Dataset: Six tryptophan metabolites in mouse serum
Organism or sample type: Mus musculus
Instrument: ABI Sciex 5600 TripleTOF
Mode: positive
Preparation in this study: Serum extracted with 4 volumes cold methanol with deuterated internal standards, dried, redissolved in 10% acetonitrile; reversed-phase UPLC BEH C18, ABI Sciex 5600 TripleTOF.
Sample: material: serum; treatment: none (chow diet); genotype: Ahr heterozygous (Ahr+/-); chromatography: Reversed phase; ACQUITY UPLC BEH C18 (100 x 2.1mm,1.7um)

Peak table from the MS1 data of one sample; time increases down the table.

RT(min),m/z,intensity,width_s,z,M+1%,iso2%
15.89,682.9423,9.5e2,13,-,-,-
15.93,78.9986,5.2e2,41,-,-,-
16.02,124.0865,9.0e2,34,-,-,-
16.02,100.9560,3.2e2,31,-,-,-
16.06,772.6151,1.7e3,39,-,-,-
16.06,420.7580,1.4e3,26,-,-,-
16.06,385.2915,9.6e2,16,-,-,-
16.06,340.1639,7.2e2,13,-,-,-
16.10,784.1202,1.3e3,10,-,-,-
16.10,443.3339,8.8e2,41,-,-,-
16.10,126.9591,7.8e2,21,-,-,-
16.10,429.3138,7.8e2,23,-,-,-
16.10,434.2959,7.1e2,13,-,-,-
16.10,338.1677,5.0e2,26,-,-,-
16.10,492.4103,4.3e2,13,-,-,-
16.15,627.5350,1.5e3,10,-,-,-
16.15,818.5872,1.5e3,16,-,-,-
16.15,784.5835,1.4e3,13,-,-,-
16.15,353.1539,1.2e3,13,-,-,-
16.15,339.1616,1.1e3,26,-,-,-
16.15,819.6022,9.0e2,8,-,-,-
16.19,848.6215,1.5e3,13,-,-,-
16.19,827.5532,1.4e3,18,-,-,-
16.19,384.2514,6.4e2,21,-,-,-
16.19,748.6136,5.6e2,26,-,-,-
16.19,472.2263,5.3e2,18,-,-,-
16.23,796.7493,1.6e3,57,-,-,-
16.23,826.5691,7.7e2,21,-,-,-
16.27,785.0842,1.6e3,21,-,-,-
16.27,776.6082,1.4e3,23,-,-,-
16.27,820.8804,1.3e3,18,-,-,-
16.27,842.5895,1.1e3,18,-,-,-
16.27,420.2633,9.5e2,16,-,-,-
16.27,407.3360,7.8e2,26,-,-,-
16.27,660.3313,5.3e2,18,-,-,-
16.27,361.1657,2.9e2,23,-,-,-
16.32,806.0721,1.6e3,23,-,-,-
16.32,428.2998,3.0e2,21,-,-,-
16.32,97.9995,2.9e2,21,-,-,-
16.36,859.6017,1.7e3,18,-,-,-
16.36,787.4916,1.6e3,16,-,-,-
16.36,828.0562,1.4e3,36,-,-,-
16.36,803.5220,1.0e3,13,-,-,-
16.36,754.5554,8.9e2,23,-,-,-
16.36,309.1286,8.9e2,26,-,-,-
16.36,824.5584,5.2e2,16,-,-,-
16.40,863.6296,9.5e2,10,-,-,-
16.40,806.5641,7.2e2,41,-,-,-
16.45,870.5510,1.4e3,18,-,-,-
16.45,384.3212,8.7e2,41,-,-,-
16.49,520.3390,1.3e3,21,-,-,-
16.49,122.0954,1.1e3,41,-,-,-
16.53,790.5348,1.2e3,21,-,-,-
16.53,433.7619,9.0e2,21,-,-,-
16.53,143.9574,7.9e2,23,-,-,-
16.53,839.5520,6.0e2,18,-,-,-
16.58,819.5525,1.7e3,21,-,-,-
16.58,826.5580,1.5e3,36,-,-,-
16.58,746.5570,1.2e3,34,-,-,-
16.58,309.2806,1.1e3,16,-,-,-
16.58,184.0725,9.6e2,21,-,-,-
16.58,871.8651,8.9e2,21,-,-,-
16.58,339.2860,6.5e2,18,-,-,-
16.62,866.5317,1.6e3,21,-,-,-
16.62,702.4656,1.5e3,23,-,-,-
16.62,765.6109,1.5e3,13,-,-,-
16.62,753.5592,7.2e2,31,-,-,-
16.66,576.4011,1.5e3,18,-,-,-
16.66,776.6129,1.2e3,13,-,-,-
16.66,90.5068,4.3e2,8,-,-,-
16.71,397.1747,1.0e3,13,-,-,-
16.71,341.1604,9.9e2,39,-,-,-
16.71,195.1012,5.6e2,21,-,-,-
16.71,743.5683,5.5e2,13,-,-,-
16.75,828.5898,1.7e3,21,-,-,-
16.75,823.5945,1.5e3,13,-,-,-
16.75,830.5452,1.4e3,18,-,-,-
16.75,798.6292,1.4e3,31,-,-,-
16.75,778.5543,1.4e3,26,-,-,-
16.75,805.5645,1.3e3,47,-,-,-
16.75,371.1836,9.7e2,10,-,-,-
16.75,894.9913,8.8e2,44,-,-,-
16.75,810.0762,8.4e2,16,-,-,-
16.75,686.4362,7.7e2,16,-,-,-
16.75,84.9925,5.9e2,36,-,-,-
16.79,780.5691,1.6e3,21,-,-,-
16.79,897.1057,1.5e3,39,-,-,-
16.79,834.6497,1.4e3,23,-,-,-
16.79,425.7822,1.1e3,36,-,-,-
16.79,790.5259,1.1e3,18,-,-,-
16.79,770.5972,1.1e3,13,-,-,-
16.79,228.1951,6.6e2,23,-,-,-
16.79,766.6489,6.0e2,16,-,-,-
16.79,78.9992,2.5e2,18,-,-,-
16.84,892.8803,1.7e3,13,-,-,-
16.84,758.5630,1.5e3,18,-,-,-
16.84,759.5743,1.3e3,26,-,-,-
16.84,434.7986,1.2e3,18,-,-,-
16.84,351.2865,1.1e3,13,-,-,-
16.84,532.3858,7.6e2,23,-,-,-
